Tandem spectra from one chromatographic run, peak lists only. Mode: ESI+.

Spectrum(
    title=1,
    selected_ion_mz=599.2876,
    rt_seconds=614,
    peaks=[
    (133.0888,6),
    (161.1287,4),
    (167.0716,5),
    (167.0921,4),
    (177.1197,5),
    (180.1021,6),
    (183.1321,4),
    (197.1229,5),
    (207.0060,4),
    (240.1176,5),
    (241.1303,5),
    (242.1376,5),
    (247.2369,5),
    (279.2274,6),
    (299.1335,5),
    (300.1331,4),
    (301.1403,49),
    (301.2241,5),
    (302.1453,10),
    (313.1548,100),
    (314.1573,23),
    (315.1658,7),
    (319.2253,53),
    (320.2267,23),
    (323.2529,6),
    (327.2289,5),
    (341.3051,5),
    (347.2568,4),
    (458.1892,4),
    (470.2836,7),
    (510.9258,4),
    (517.3484,4),
    (518.3782,4),
    (544.2977,4),
    (596.3757,7),
    (597.3730,6)
]
)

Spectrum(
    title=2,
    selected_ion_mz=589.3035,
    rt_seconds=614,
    peaks=[
    (133.0828,6),
    (134.1175,7),
    (138.0548,8),
    (144.0722,6),
    (147.1176,6),
    (180.0662,6),
    (180.1014,65),
    (180.1436,6),
    (181.1058,7),
    (212.1598,6),
    (229.0832,6),
    (240.1212,10),
    (247.2072,6),
    (253.1382,6),
    (259.1476,6),
    (268.1489,7),
    (270.0826,6),
    (279.2326,7),
    (285.1237,8),
    (286.1328,6),
    (291.1859,7),
    (293.2039,11),
    (298.0174,6),
    (299.1382,100),
    (300.1427,30),
    (301.1547,56),
    (302.1540,12),
    (303.1773,14),
    (304.1644,10),
    (304.6735,6),
    (319.2236,49),
    (320.2274,12),
    (355.2139,6),
    (464.2126,12),
    (465.2251,10),
    (491.9074,6)
]
)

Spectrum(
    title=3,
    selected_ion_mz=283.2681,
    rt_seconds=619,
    peaks=[
    (91.0549,26),
    (93.0711,36),
    (95.0864,45),
    (96.0906,6),
    (97.0658,42),
    (97.1018,24),
    (101.0608,10),
    (105.0703,11),
    (107.0860,99),
    (108.0893,13),
    (109.1014,43),
    (110.1051,7),
    (111.0805,37),
    (111.1173,15),
    (121.1016,81),
    (122.1060,14),
    (123.1167,17),
    (125.0964,28),
    (135.1173,100),
    (136.1207,13),
    (137.1334,9),
    (139.1122,40),
    (149.1329,84),
    (150.1357,10),
    (153.1273,29),
    (163.1475,53),
    (164.1515,9),
    (167.1433,15),
    (177.1638,32),
    (178.1658,6),
    (181.1593,8),
    (191.1802,20),
    (195.1729,12),
    (205.1952,9),
    (209.1897,8),
    (247.2426,21)
]
)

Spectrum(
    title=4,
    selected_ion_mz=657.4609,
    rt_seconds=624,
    peaks=[
    (174.9890,8),
    (181.0503,8),
    (185.0116,20),
    (187.0035,8),
    (189.0064,16),
    (199.0266,23),
    (203.0228,13),
    (213.0397,10),
    (215.0553,14),
    (241.0753,11),
    (243.0614,8),
    (252.0835,8),
    (257.0708,8),
    (271.0831,22),
    (273.0797,10),
    (285.1038,9),
    (289.0924,8),
    (299.1155,31),
    (300.1176,9),
    (301.1087,10),
    (335.1607,12),
    (336.1793,28),
    (337.1826,90),
    (338.1812,18),
    (339.1815,43),
    (340.1823,16),
    (341.1804,12),
    (354.1946,16),
    (355.1923,100),
    (356.1962,30),
    (357.1932,34),
    (359.1916,10),
    (373.1920,10),
    (375.2020,11),
    (655.4531,10),
    (657.4617,10)
]
)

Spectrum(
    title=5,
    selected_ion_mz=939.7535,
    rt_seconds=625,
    peaks=[
    (339.2209,19),
    (340.2236,5),
    (357.2321,37),
    (358.2358,7),
    (375.2436,17),
    (376.2465,4),
    (639.4895,100),
    (639.5952,2),
    (640.4912,43),
    (641.4938,10),
    (642.4946,2),
    (643.4809,2)
]
)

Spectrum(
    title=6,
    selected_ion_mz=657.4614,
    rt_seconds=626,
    peaks=[
    (170.9949,12),
    (177.1140,6),
    (185.0090,21),
    (186.0137,7),
    (187.0046,10),
    (189.0065,16),
    (191.0022,6),
    (199.0272,14),
    (203.0212,6),
    (213.0442,9),
    (215.0530,11),
    (239.0559,6),
    (269.1074,7),
    (271.0857,22),
    (285.1000,13),
    (289.0911,9),
    (299.1153,28),
    (300.1193,11),
    (301.1111,10),
    (335.1632,10),
    (336.1798,30),
    (337.1808,59),
    (338.1862,14),
    (339.1811,33),
    (340.1834,10),
    (341.1810,15),
    (354.1947,12),
    (355.1938,100),
    (356.1957,21),
    (357.1937,16),
    (358.1960,9),
    (359.1892,9),
    (373.1926,9),
    (375.1987,8),
    (655.4578,9),
    (657.4565,6)
]
)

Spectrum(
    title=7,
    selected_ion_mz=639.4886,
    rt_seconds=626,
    peaks=[
    (60.0455,4),
    (133.0854,8),
    (147.0996,3),
    (257.8277,3),
    (279.8153,4),
    (316.0576,3),
    (319.2242,4),
    (321.2098,23),
    (322.2121,11),
    (323.2546,9),
    (327.2311,4),
    (328.2308,4),
    (336.3354,4),
    (337.2304,3),
    (339.2202,99),
    (340.2227,24),
    (341.2083,10),
    (342.2032,3),
    (343.2232,9),
    (357.2313,100),
    (358.2359,29),
    (359.2341,5),
    (369.1724,3),
    (375.1968,4),
    (375.2412,34),
    (375.2921,6),
    (376.2414,4),
    (376.3197,4),
    (380.2429,6),
    (382.1671,3),
    (473.1330,4),
    (495.3167,4),
    (512.3421,4),
    (609.5817,4),
    (619.4217,4),
    (639.4816,14)
]
)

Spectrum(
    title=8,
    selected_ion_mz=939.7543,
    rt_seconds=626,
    peaks=[
    (321.2110,3),
    (339.2207,19),
    (340.2250,3),
    (341.2091,3),
    (357.2319,33),
    (358.2342,6),
    (375.2424,16),
    (376.2465,2),
    (639.4891,100),
    (640.4912,40),
    (641.4926,9),
    (643.4758,2)
]
)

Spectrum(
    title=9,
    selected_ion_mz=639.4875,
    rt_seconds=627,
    peaks=[
    (133.0881,4),
    (153.0350,4),
    (165.0890,4),
    (177.1137,5),
    (262.1413,3),
    (269.7426,4),
    (311.1011,4),
    (321.2104,25),
    (323.2523,12),
    (327.2252,9),
    (337.2735,3),
    (338.2282,3),
    (339.1527,3),
    (339.2192,100),
    (340.2230,20),
    (341.2093,20),
    (341.2902,4),
    (343.2226,10),
    (345.0744,4),
    (349.2892,4),
    (355.1961,4),
    (357.2315,87),
    (358.2346,24),
    (358.3115,4),
    (359.2823,4),
    (361.2248,5),
    (375.2440,32),
    (376.2457,8),
    (424.1800,4),
    (437.0408,3),
    (512.3434,4),
    (536.2762,4),
    (635.3756,4),
    (636.3588,5),
    (637.3593,3),
    (639.4863,21)
]
)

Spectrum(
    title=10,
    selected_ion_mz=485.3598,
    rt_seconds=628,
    peaks=[
    (128.1541,4),
    (149.1406,5),
    (154.9739,5),
    (165.0944,4),
    (169.1435,5),
    (173.1298,4),
    (177.1651,4),
    (181.0998,4),
    (183.1412,4),
    (188.0713,4),
    (191.0912,4),
    (191.1105,6),
    (196.0191,4),
    (211.0348,5),
    (215.0065,4),
    (232.1408,4),
    (276.7016,4),
    (297.1496,4),
    (301.1836,4),
    (303.1728,4),
    (311.2836,4),
    (313.2733,4),
    (314.7794,4),
    (316.1881,4),
    (321.2003,5),
    (321.2772,47),
    (322.2147,4),
    (322.2810,17),
    (335.1732,4),
    (424.0492,4),
    (429.3212,4),
    (443.3885,4),
    (483.2429,4),
    (483.2965,4),
    (483.3428,7),
    (485.3596,100)
]
)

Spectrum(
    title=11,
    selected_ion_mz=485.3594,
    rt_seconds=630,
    peaks=[
    (76.9665,4),
    (94.0731,4),
    (121.1053,4),
    (128.0618,4),
    (146.0639,3),
    (147.1156,7),
    (159.1188,4),
    (161.1235,4),
    (173.0644,4),
    (185.0452,4),
    (187.0760,4),
    (191.1805,4),
    (215.1845,4),
    (216.2148,4),
    (218.1335,4),
    (229.1852,4),
    (238.1146,4),
    (244.2017,4),
    (261.1800,4),
    (273.1453,4),
    (299.2537,4),
    (313.2758,5),
    (321.2744,27),
    (322.2467,4),
    (322.2840,11),
    (323.2657,4),
    (326.1550,4),
    (355.2248,4),
    (400.8394,3),
    (424.3758,4),
    (446.1762,4),
    (480.9470,5),
    (482.3579,4),
    (482.7357,4),
    (483.3657,6),
    (485.3607,100)
]
)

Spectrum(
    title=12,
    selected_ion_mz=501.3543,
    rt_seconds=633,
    peaks=[
    (95.0840,3),
    (119.0898,4),
    (121.1047,3),
    (123.0836,3),
    (123.1299,3),
    (132.0329,3),
    (133.0985,3),
    (155.0829,3),
    (174.1249,3),
    (178.1611,3),
    (185.1803,3),
    (199.0742,3),
    (202.0649,3),
    (203.1174,3),
    (203.1400,3),
    (225.0869,3),
    (227.1752,3),
    (241.1607,3),
    (254.1254,3),
    (261.1397,3),
    (269.0638,3),
    (271.1055,3),
    (290.3358,3),
    (336.2477,3),
    (339.2137,3),
    (348.1990,3),
    (361.2326,3),
    (431.2256,3),
    (464.2971,3),
    (481.3262,5),
    (482.3534,3),
    (486.3804,5),
    (498.3319,5),
    (499.2111,3),
    (499.3463,15),
    (501.3568,100)
]
)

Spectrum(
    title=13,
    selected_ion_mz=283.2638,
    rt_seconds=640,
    peaks=[
    (91.0557,25),
    (93.0707,37),
    (95.0866,42),
    (97.0647,43),
    (97.1013,42),
    (105.0708,21),
    (107.0855,90),
    (108.0883,17),
    (109.1017,33),
    (110.1051,9),
    (111.0813,32),
    (111.1186,14),
    (119.0874,12),
    (121.1019,77),
    (123.1162,18),
    (125.0964,24),
    (133.1004,11),
    (135.1171,100),
    (136.1205,10),
    (137.1323,10),
    (139.1116,31),
    (149.1321,83),
    (150.1361,15),
    (151.1462,11),
    (153.1276,30),
    (163.1482,48),
    (164.1506,11),
    (165.1654,9),
    (167.1435,25),
    (177.1632,31),
    (181.1579,16),
    (191.1785,44),
    (195.1711,14),
    (205.1950,20),
    (247.2421,26),
    (265.2546,14)
]
)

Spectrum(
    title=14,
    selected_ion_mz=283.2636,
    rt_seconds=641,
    peaks=[
    (91.0543,14),
    (93.0705,39),
    (95.0856,36),
    (97.0650,40),
    (97.1014,22),
    (99.0841,8),
    (101.0606,12),
    (105.0705,17),
    (107.0859,94),
    (109.1017,62),
    (111.0816,39),
    (111.1169,15),
    (119.0857,10),
    (121.1018,81),
    (122.1041,9),
    (123.1183,12),
    (125.0970,40),
    (133.0993,11),
    (135.1175,100),
    (136.1183,19),
    (139.1099,33),
    (149.1318,89),
    (150.1352,13),
    (151.1429,10),
    (153.1263,32),
    (163.1463,53),
    (167.1436,17),
    (177.1635,49),
    (178.1622,11),
    (181.1572,13),
    (191.1781,35),
    (195.1727,8),
    (205.1926,14),
    (209.1877,8),
    (223.2036,10),
    (247.2410,24)
]
)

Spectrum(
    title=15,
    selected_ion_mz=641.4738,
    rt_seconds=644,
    peaks=[
    (133.0866,4),
    (166.0886,6),
    (177.1149,7),
    (179.1388,5),
    (234.1545,5),
    (236.1652,6),
    (321.2355,17),
    (322.2359,9),
    (323.2500,5),
    (327.1745,6),
    (327.2376,9),
    (337.2073,13),
    (339.2180,14),
    (340.2290,6),
    (341.2025,8),
    (341.2405,5),
    (342.2097,5),
    (343.2219,100),
    (344.2247,20),
    (345.1715,5),
    (345.2336,9),
    (347.1601,4),
    (349.2730,27),
    (350.2737,9),
    (355.2143,8),
    (356.2208,9),
    (357.2316,25),
    (358.1755,4),
    (358.2366,5),
    (374.2278,5),
    (375.2420,5),
    (511.3072,4),
    (623.4843,5),
    (639.2598,6),
    (639.4769,4),
    (639.4902,5)
]
)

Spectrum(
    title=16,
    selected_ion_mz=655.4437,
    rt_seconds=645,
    peaks=[
    (133.0828,30),
    (174.9982,19),
    (181.0537,22),
    (185.0092,28),
    (189.0075,36),
    (197.0212,19),
    (201.0447,26),
    (203.0182,19),
    (213.0432,20),
    (215.0574,39),
    (231.0630,18),
    (237.0546,18),
    (271.0822,39),
    (284.0949,21),
    (285.1016,24),
    (289.0897,34),
    (298.1146,22),
    (299.1129,52),
    (313.1159,18),
    (321.2412,30),
    (339.1839,31),
    (352.1718,22),
    (353.1780,45),
    (354.1736,30),
    (355.1781,75),
    (356.1836,24),
    (357.1664,30),
    (357.1926,25),
    (371.1876,54),
    (372.1880,26),
    (373.1858,100),
    (374.1917,49),
    (375.1851,57),
    (391.2011,20),
    (392.2030,26),
    (653.4331,48)
]
)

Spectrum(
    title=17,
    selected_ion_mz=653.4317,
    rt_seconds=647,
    peaks=[
    (124.0802,17),
    (133.0880,18),
    (144.0768,26),
    (181.1124,17),
    (189.0028,20),
    (189.0288,19),
    (215.0559,41),
    (217.0566,37),
    (249.0495,17),
    (271.0788,49),
    (284.0895,18),
    (285.0954,17),
    (296.1532,22),
    (299.1126,30),
    (308.1735,25),
    (321.2393,31),
    (334.1472,17),
    (337.1751,27),
    (350.1652,18),
    (352.1798,40),
    (353.1828,35),
    (355.1814,60),
    (357.1787,26),
    (361.0213,18),
    (369.1909,21),
    (370.1922,25),
    (371.1867,100),
    (372.1933,26),
    (373.1851,94),
    (374.1844,21),
    (375.1924,27),
    (376.1790,17),
    (391.2003,25),
    (499.5720,18),
    (651.4394,21),
    (653.4290,48)
]
)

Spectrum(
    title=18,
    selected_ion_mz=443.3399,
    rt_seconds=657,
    peaks=[
    (105.0699,21),
    (109.1021,31),
    (119.0870,23),
    (121.1027,14),
    (123.1184,24),
    (133.1032,13),
    (135.1208,16),
    (137.0971,19),
    (145.1022,13),
    (149.0884,12),
    (155.1422,9),
    (161.1370,19),
    (163.1489,14),
    (165.0905,100),
    (176.9985,9),
    (177.0981,9),
    (178.1720,11),
    (188.1645,9),
    (191.1819,16),
    (196.1193,9),
    (203.1770,16),
    (205.1366,10),
    (213.1655,13),
    (215.1791,9),
    (229.1401,11),
    (229.1985,14),
    (230.2016,11),
    (233.1876,12),
    (275.2057,10),
    (278.0854,9),
    (282.2443,9),
    (339.2211,12),
    (345.2739,11),
    (357.2763,10),
    (409.2846,10),
    (430.1330,9)
]
)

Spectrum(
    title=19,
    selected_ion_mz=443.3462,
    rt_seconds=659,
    peaks=[
    (90.9967,6),
    (107.0486,9),
    (107.0919,10),
    (119.0877,6),
    (123.1130,7),
    (135.1219,9),
    (139.1152,6),
    (143.0860,10),
    (149.0969,6),
    (149.1357,6),
    (161.1304,6),
    (165.0903,100),
    (173.1010,7),
    (175.1462,9),
    (177.0027,6),
    (179.0752,9),
    (195.1407,6),
    (201.1225,7),
    (202.1019,6),
    (203.1799,7),
    (205.1255,8),
    (205.1966,8),
    (215.1785,10),
    (217.1937,7),
    (279.9846,6),
    (280.9667,6),
    (319.2954,6),
    (337.2215,6),
    (339.2126,6),
    (355.2224,13),
    (357.2309,7),
    (373.2206,6),
    (374.1750,6),
    (410.7416,7),
    (424.4135,6),
    (441.2937,10)
]
)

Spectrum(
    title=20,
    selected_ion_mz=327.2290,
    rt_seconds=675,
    peaks=[
    (116.9713,9),
    (119.0833,14),
    (121.1004,9),
    (131.0004,15),
    (133.9769,8),
    (135.1159,9),
    (145.0995,8),
    (148.9730,8),
    (149.1332,9),
    (149.1599,8),
    (156.9812,11),
    (165.1142,8),
    (169.1227,7),
    (172.9989,8),
    (184.8840,9),
    (184.9883,9),
    (191.0224,9),
    (195.0711,8),
    (195.9466,8),
    (201.1210,9),
    (220.2080,10),
    (220.8662,9),
    (224.8961,8),
    (233.8640,8),
    (240.1586,8),
    (246.0253,9),
    (254.9818,11),
    (259.7074,10),
    (267.1660,17),
    (272.2392,8),
    (282.2674,8),
    (285.1636,8),
    (285.3247,8),
    (287.1979,8),
    (325.2150,29),
    (327.2296,100)
]
)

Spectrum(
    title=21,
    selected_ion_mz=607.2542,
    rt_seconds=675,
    peaks=[
    (133.0857,5),
    (144.0716,5),
    (162.1443,4),
    (165.0866,6),
    (210.1174,4),
    (224.0682,4),
    (241.1361,4),
    (285.1736,4),
    (300.1360,5),
    (313.2011,5),
    (321.1876,4),
    (321.2325,7),
    (323.1904,6),
    (327.2310,7),
    (329.2491,4),
    (335.1907,4),
    (335.2567,8),
    (355.2321,4),
    (377.2164,4),
    (420.2996,4),
    (421.7475,4),
    (446.2110,5),
    (461.1949,4),
    (467.6828,4),
    (474.2213,5),
    (475.2075,11),
    (480.2016,6),
    (505.2278,6),
    (519.2408,6),
    (520.2433,4),
    (547.2322,12),
    (548.2416,19),
    (561.2566,5),
    (579.2559,18),
    (580.2614,6),
    (607.2542,100)
]
)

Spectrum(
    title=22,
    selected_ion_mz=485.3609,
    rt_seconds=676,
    peaks=[
    (119.0833,8),
    (135.1044,9),
    (148.0404,7),
    (165.0970,8),
    (167.1002,9),
    (175.1441,8),
    (186.9101,7),
    (187.0487,9),
    (189.1615,7),
    (192.8040,8),
    (209.1603,10),
    (223.1663,8),
    (228.1379,8),
    (236.9565,7),
    (240.1309,7),
    (247.2396,8),
    (263.1270,9),
    (263.2140,8),
    (265.1590,9),
    (284.0804,9),
    (297.0086,8),
    (298.0409,8),
    (298.8616,9),
    (300.1448,8),
    (305.2527,8),
    (315.1883,8),
    (317.1843,8),
    (353.2044,8),
    (390.2603,7),
    (392.1317,7),
    (403.2625,15),
    (407.3242,7),
    (411.0274,8),
    (429.1438,9),
    (455.9319,7),
    (485.3598,100)
]
)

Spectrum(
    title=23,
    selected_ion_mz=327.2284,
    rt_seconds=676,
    peaks=[
    (95.0870,10),
    (96.0829,8),
    (97.0282,7),
    (110.0680,7),
    (119.0876,8),
    (125.0941,7),
    (135.1228,8),
    (141.1216,8),
    (142.9967,8),
    (147.1180,7),
    (164.1450,8),
    (174.0935,8),
    (177.1385,7),
    (178.0117,7),
    (217.8868,7),
    (217.9132,8),
    (222.8796,7),
    (229.1129,7),
    (231.1996,7),
    (233.8991,10),
    (235.1699,7),
    (238.8758,8),
    (245.2177,7),
    (252.9228,7),
    (257.0778,8),
    (258.8816,8),
    (261.2569,7),
    (263.2398,11),
    (285.1684,7),
    (285.2251,14),
    (303.1785,11),
    (306.1980,7),
    (308.2571,7),
    (310.0676,7),
    (325.2122,15),
    (327.2299,100)
]
)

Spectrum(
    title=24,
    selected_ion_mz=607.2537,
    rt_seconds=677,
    peaks=[
    (111.0755,6),
    (124.0846,5),
    (136.1229,6),
    (146.0542,6),
    (155.0926,6),
    (160.9922,5),
    (164.0966,5),
    (165.0921,5),
    (177.1068,7),
    (184.9829,5),
    (221.0376,5),
    (285.0796,6),
    (294.1303,6),
    (301.1371,11),
    (314.2045,5),
    (315.0484,6),
    (327.2297,22),
    (328.2356,7),
    (329.2603,6),
    (330.1661,6),
    (337.2614,6),
    (394.3391,5),
    (446.2022,8),
    (448.2127,5),
    (474.2134,7),
    (475.0928,5),
    (477.2149,6),
    (480.1258,6),
    (519.2433,7),
    (547.2328,31),
    (548.2270,12),
    (551.2520,5),
    (579.2478,14),
    (580.2675,10),
    (605.4358,5),
    (607.2552,100)
]
)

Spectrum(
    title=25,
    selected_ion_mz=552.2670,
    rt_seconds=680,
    peaks=[
    (124.0780,14),
    (131.0459,13),
    (142.0038,14),
    (143.0146,14),
    (145.0866,15),
    (146.0999,16),
    (158.9684,14),
    (167.1089,15),
    (169.9976,14),
    (171.0021,13),
    (173.0277,14),
    (174.0542,14),
    (180.1211,16),
    (185.9982,14),
    (209.1188,14),
    (213.1218,15),
    (267.1697,14),
    (273.0992,14),
    (281.1498,14),
    (283.1298,23),
    (285.1737,14),
    (301.1366,15),
    (307.9293,14),
    (311.2975,13),
    (331.1783,23),
    (339.2832,14),
    (358.7211,13),
    (389.2755,16),
    (410.0931,14),
    (435.2168,19),
    (467.2962,15),
    (481.2085,17),
    (505.7309,15),
    (508.2613,16),
    (509.2452,18),
    (552.2709,100)
]
)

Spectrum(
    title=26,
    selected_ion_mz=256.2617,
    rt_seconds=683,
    peaks=[
    (102.0894,12),
    (115.9626,33),
    (115.9866,11),
    (116.9748,12),
    (117.9583,28),
    (119.0853,13),
    (126.9953,14),
    (130.1194,13),
    (133.0650,15),
    (137.1008,12),
    (139.0769,12),
    (139.9874,13),
    (141.0813,12),
    (143.0691,13),
    (143.0877,11),
    (145.1060,14),
    (155.9973,11),
    (161.1333,11),
    (167.0863,20),
    (170.9239,11),
    (174.9862,11),
    (176.1503,12),
    (183.0655,15),
    (186.9344,12),
    (194.8737,12),
    (195.1153,12),
    (203.8589,12),
    (203.8866,11),
    (208.8887,11),
    (210.8859,17),
    (213.0447,14),
    (213.1064,11),
    (232.7859,13),
    (232.8769,16),
    (235.8967,23),
    (256.2600,100)
]
)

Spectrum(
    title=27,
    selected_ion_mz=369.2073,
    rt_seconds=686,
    peaks=[
    (100.9676,8),
    (111.0816,8),
    (118.9704,9),
    (127.9109,8),
    (127.9963,9),
    (128.9877,8),
    (130.9979,8),
    (136.9798,8),
    (142.9217,10),
    (142.9962,11),
    (153.0053,10),
    (158.9731,8),
    (158.9967,16),
    (167.0416,10),
    (172.9856,8),
    (175.1071,9),
    (179.1387,8),
    (181.1262,8),
    (186.9805,8),
    (187.0267,17),
    (190.9985,8),
    (195.1236,8),
    (197.0916,8),
    (199.0370,9),
    (216.9838,14),
    (253.0062,8),
    (267.1563,9),
    (271.9274,8),
    (309.2767,8),
    (323.1424,8),
    (327.2251,10),
    (329.2442,12),
    (343.1487,8),
    (359.7604,8),
    (367.3290,8),
    (369.2064,100)
]
)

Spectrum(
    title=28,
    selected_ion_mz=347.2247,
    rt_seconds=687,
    peaks=[
    (89.0051,17),
    (89.0296,9),
    (104.9732,12),
    (105.0008,74),
    (105.0710,8),
    (106.9985,8),
    (108.0812,7),
    (115.0205,29),
    (119.0153,13),
    (119.0853,10),
    (133.0313,59),
    (135.0211,9),
    (143.0163,100),
    (144.0175,20),
    (144.9631,8),
    (145.0133,8),
    (157.1015,7),
    (161.0263,26),
    (163.1125,10),
    (167.1071,7),
    (171.1162,11),
    (175.1466,8),
    (183.9595,8),
    (210.0768,8),
    (213.1302,7),
    (216.9790,9),
    (234.0157,9),
    (234.9959,9),
    (247.1987,8),
    (256.1826,10),
    (285.1713,9),
    (287.2393,8),
    (290.0681,8),
    (300.1065,8),
    (310.2248,8),
    (324.1544,8)
]
)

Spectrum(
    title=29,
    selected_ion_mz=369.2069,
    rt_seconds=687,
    peaks=[
    (68.0261,10),
    (107.0832,8),
    (122.1105,8),
    (124.0835,9),
    (130.8590,8),
    (135.0278,9),
    (140.9805,9),
    (144.9629,14),
    (144.9796,9),
    (153.0198,8),
    (155.0154,9),
    (156.9717,8),
    (171.1029,8),
    (174.9920,13),
    (175.9911,9),
    (177.0772,10),
    (179.0347,8),
    (186.9857,10),
    (190.9339,8),
    (191.0027,8),
    (203.0177,8),
    (211.9446,11),
    (234.9914,11),
    (253.0126,9),
    (259.1528,10),
    (281.0123,8),
    (309.2238,16),
    (322.2849,8),
    (324.3471,8),
    (327.2273,35),
    (328.2376,9),
    (329.2376,9),
    (341.7801,11),
    (345.2653,10),
    (352.2925,8),
    (369.2076,100)
]
)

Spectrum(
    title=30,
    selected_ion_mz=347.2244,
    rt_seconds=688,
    peaks=[
    (51.0288,11),
    (78.0951,10),
    (89.0060,27),
    (105.0006,98),
    (106.9968,23),
    (107.0859,11),
    (115.0206,18),
    (119.0169,17),
    (133.0316,88),
    (135.0301,18),
    (135.0809,10),
    (141.0031,11),
    (143.0153,100),
    (145.0131,11),
    (146.9753,12),
    (149.1352,10),
    (161.0261,27),
    (162.0309,19),
    (187.1488,12),
    (191.1317,10),
    (201.0936,9),
    (208.9946,12),
    (211.1380,10),
    (221.1050,10),
    (223.0927,13),
    (263.1198,12),
    (264.8929,10),
    (271.0394,10),
    (287.2433,15),
    (301.2193,10),
    (302.0099,10),
    (302.1964,9),
    (307.1997,10),
    (327.2541,10),
    (329.2052,11),
    (347.2293,10)
]
)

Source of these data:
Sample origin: Homo sapiens
Instrument: maXis
Study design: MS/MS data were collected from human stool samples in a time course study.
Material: stool
Method: maXis instrument, MS/MS
Dataset: Human Stool Study from Human Stool
Keywords: Human, Time Course, Stool
